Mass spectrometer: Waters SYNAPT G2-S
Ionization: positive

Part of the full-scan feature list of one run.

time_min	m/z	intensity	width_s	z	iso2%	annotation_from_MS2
1.52	110.035	1.1e4	20	-	-
1.52	307.043	7.6e3	20	1	-
1.52	220.998	6.9e3	20	-	-
1.52	152.057	6.2e3	20	-	-
1.52	313.051	4.9e3	20	-	-
1.52	174.993	4.6e3	20	-	-
1.52	249.978	4.6e3	17	-	-
1.52	136.039	3.2e3	17	-	-
1.52	122.024	2.9e3	17	-	-
1.52	353.039	2.8e3	20	-	-
1.52	175.048	2.7e3	20	-	-
1.52	176.037	2.6e3	17	-	-
1.52	321.998	2.1e3	17	-	-
1.52	208.976	2.1e3	20	-	-
1.52	311.031	2.1e3	12	-	-
1.52	236.970	2.0e3	20	-	-
1.58	140.068	5.2e3	52	-	-
1.58	153.066	4.3e3	20	-	-
1.58	262.986	4.2e3	23	-	-
1.58	191.973	2.8e3	15	-	-
1.66	160.076	4.8e3	16	-	-
1.72	136.062	2.2e4	16	1	-
1.72	268.103	1.6e4	13	-	-	Adenosine, C10H13N5O4 [M+H]+
1.72	262.165	4.1e3	16	-	-
1.80	188.070	3.5e4	41	1	-
1.80	146.060	1.7e4	36	-	-	C9H8NO+
1.80	144.081	5.3e3	41	-	-
1.80	151.922	2.9e3	65	-	-
1.80	250.899	1.9e3	28	-	-
1.85	153.041	1.5e4	13	-	-
1.85	173.079	5.4e3	25	-	-
1.93	120.081	1.0e6	15	1	-
1.93	103.054	1.1e5	15	-	-
1.93	166.086	7.9e4	15	-	-
1.93	118.065	2.8e4	15	-	-
1.93	245.100	7.3e3	12	-	-
1.93	276.180	4.0e3	25	-	-
1.93	230.096	2.8e3	20	-	-
1.99	217.105	2.6e4	12	-	-
1.99	250.093	2.2e4	15	-	-
1.99	155.003	4.6e3	25	-	-
1.99	302.195	3.1e3	12	-	-
2.05	261.127	7.2e4	15	-	-
2.05	229.154	1.8e4	15	-	-
2.05	133.076	1.1e4	12	-	-
2.05	116.071	8.1e3	15	-	-
2.05	136.931	3.7e3	20	-	-
2.05	300.195	2.8e3	20	-	-
2.13	188.071	7.3e4	12	1	-
2.13	146.060	3.4e4	17	1	-
2.13	316.211	2.3e4	20	1	-
2.13	144.081	1.2e4	17	-	-
2.13	170.060	5.9e3	32	-	-
2.13	157.084	3.9e3	17	-	-
2.13	379.193	3.7e3	20	-	-
2.13	231.120	3.6e3	17	-	-
2.13	159.092	2.9e3	29	-	-
2.13	201.110	2.7e3	20	-	-
2.13	132.081	2.1e3	12	-	-
2.13	142.065	2.0e3	48	-	-
2.13	303.141	1.9e3	36	-	-
2.19	305.156	1.5e5	17	1	-
2.19	195.036	4.7e4	13	-	-
2.19	116.968	1.4e4	13	-	-
2.19	276.158	1.4e4	13	-	-
2.19	291.163	1.1e4	13	-	-
2.19	263.139	4.1e3	20	1	-
2.19	319.136	3.4e3	22	-	-
2.19	193.139	2.3e3	13	-	-
2.27	349.182	1.9e5	12	-	-
2.27	301.119	3.3e4	12	-	-
2.27	327.201	1.9e4	17	-	-
2.27	371.226	1.4e4	13	-	-
2.27	133.086	4.3e3	12	-	-
2.27	275.146	4.1e3	20	-	-
2.27	177.112	2.9e3	12	-	-
2.33	467.244	4.2e3	17	-	-
2.33	204.061	2.4e3	12	-	-
2.33	245.135	2.0e3	20	-	-
2.33	453.230	1.9e3	20	-	-
2.41	511.269	2.2e3	20	1	-
2.47	179.064	1.2e5	12	-	-
2.47	437.234	8.3e4	12	1	-
2.47	415.252	1.1e4	12	-	-
2.47	215.125	9.3e3	17	-	-
2.47	163.033	4.9e3	20	-	-
2.47	234.148	2.5e3	33	-	-
2.53	375.129	3.2e3	12	-	-
2.53	289.162	2.7e3	24	-	-
2.53	171.099	2.2e3	20	-	-
2.61	481.260	1.2e5	12	1	-
2.61	459.278	1.4e4	12	-	-
2.74	525.286	8.0e4	17	-	-
2.80	503.304	1.1e4	13	-	-
2.94	196.094	6.5e3	25	-	-
3.08	225.110	2.3e3	33	-	-
3.14	158.118	2.7e3	25	-	-
3.22	613.338	9.6e4	12	-	-
3.22	318.164	7.9e4	12	-	-
3.22	437.234	2.1e3	28	-	-
3.27	216.123	4.1e3	25	-	-
3.27	120.081	3.4e3	17	-	-
3.41	340.177	4.9e4	12	2	-
3.41	657.363	3.1e4	12	1	-
3.41	218.076	4.1e3	20	-	-
3.47	239.089	5.6e3	20	-	-
3.55	273.167	4.9e3	20	1	-
3.69	165.048	1.5e4	13	-	-
3.69	229.141	3.0e3	28	1	-
3.82	362.190	6.6e4	15	2	-
3.82	701.389	2.2e4	12	1	-
3.82	351.199	6.6e3	12	-	-
3.82	525.285	2.9e3	28	-	-
3.82	569.311	2.7e3	15	-	-
3.88	158.961	2.0e3	279	-	-
4.02	369.180	2.1e3	15	-	-
4.21	384.203	4.1e4	16	1	-
4.21	241.068	2.5e4	16	-	-
4.21	613.337	1.9e3	21	-	-
4.29	185.115	1.2e5	15	1	-
4.29	755.366	2.8e3	20	2	-
4.35	179.063	8.4e3	12	-	-
4.35	191.940	2.7e3	172	-	-
4.35	755.618	2.4e3	23	-	-
4.41	190.933	7.1e3	286	-	-
4.49	257.135	2.0e3	20	-	-
4.55	193.120	2.5e3	20	-	-
4.68	167.917	2.7e3	251	-	-
4.76	406.215	6.6e4	12	2	-
4.76	113.964	1.3e4	375	-	-
4.76	414.199	4.6e3	23	-	-
5.01	236.938	2.7e3	258	-	-
5.15	229.141	1.2e4	16	1	-
5.15	208.944	3.4e3	254	-	-
5.23	218.928	2.8e3	246	-	-
5.29	203.064	4.9e3	16	-	-
5.29	436.215	2.3e3	12	-	-
5.35	428.229	3.3e4	15	2	-
5.35	417.238	7.9e3	23	-	-
5.35	425.752	2.4e3	15	-	-
5.42	137.988	9.0e3	288	-	-
5.48	245.894	3.2e3	238	-	-
5.48	126.972	2.4e3	270	-	-
5.56	195.912	7.9e3	303	-	-
5.56	268.910	7.0e3	239	-	-
5.56	755.616	5.6e3	21	-	-
5.56	755.365	4.7e3	32	2	-
5.56	755.114	3.3e3	13	-	-
5.70	233.078	8.3e3	12	-	-
5.70	114.971	2.0e3	170	-	-
5.81	331.209	2.2e3	20	-	-
5.81	383.195	1.8e3	20	-	-
5.95	715.199	6.0e3	20	-	-
5.95	715.030	4.6e3	17	3	-
6.03	405.208	3.1e3	20	-	-
6.03	141.959	2.3e3	370	-	-
6.17	714.868	2.0e3	32	-	-
6.23	846.062	3.2e3	21	-	-
6.23	812.879	2.9e3	16	-	-
6.23	846.782	2.3e3	21	-	-
6.29	810.879	2.8e3	17	-	-
6.29	813.559	2.7e3	29	-	-
6.29	849.458	2.6e3	16	-	-
6.44	185.115	1.8e3	34	-	-
6.58	250.610	1.1e4	12	-	-
6.58	814.889	3.2e3	33	-	-
6.66	480.275	3.7e5	16	1	-
6.66	538.278	1.8e5	16	1	9
6.66	462.265	1.8e5	16	1	8
6.66	498.286	8.7e4	25	1	-
6.66	554.244	6.4e4	21	1	13
6.66	560.259	4.9e4	16	1	10
6.66	337.251	2.3e4	16	1	-
6.66	570.213	1.8e4	25	-	-
6.66	520.267	1.8e4	21	1	-
6.66	569.208	1.5e4	16	-	-
6.66	355.262	1.2e4	16	-	-
6.66	574.212	9.5e3	16	-	-
6.66	450.265	9.2e3	16	-	-
6.66	573.217	8.0e3	16	-	-
6.66	319.241	6.6e3	16	-	-
6.66	126.022	6.6e3	16	-	-
6.66	483.276	5.9e3	21	-	-
6.66	503.261	3.8e3	25	-	-
6.66	811.390	2.5e3	45	-	-
6.72	276.602	2.4e3	21	-	-
6.78	496.270	9.2e4	16	1	-
6.78	536.262	5.8e4	16	1	-
6.78	478.260	3.0e4	16	1	-
6.78	514.281	2.2e4	21	-	-
6.78	558.244	2.0e4	16	1	-
6.78	552.228	1.9e4	12	1	-
6.78	460.249	1.5e4	16	1	-
6.78	568.198	5.0e3	17	-	-
6.78	335.236	5.0e3	25	-	-
6.78	407.203	4.3e3	26	-	-
6.78	567.192	3.6e3	12	-	-
6.87	503.297	2.0e4	17	-	-
6.87	525.279	1.0e4	29	-	-
6.87	505.312	3.8e3	26	-	-
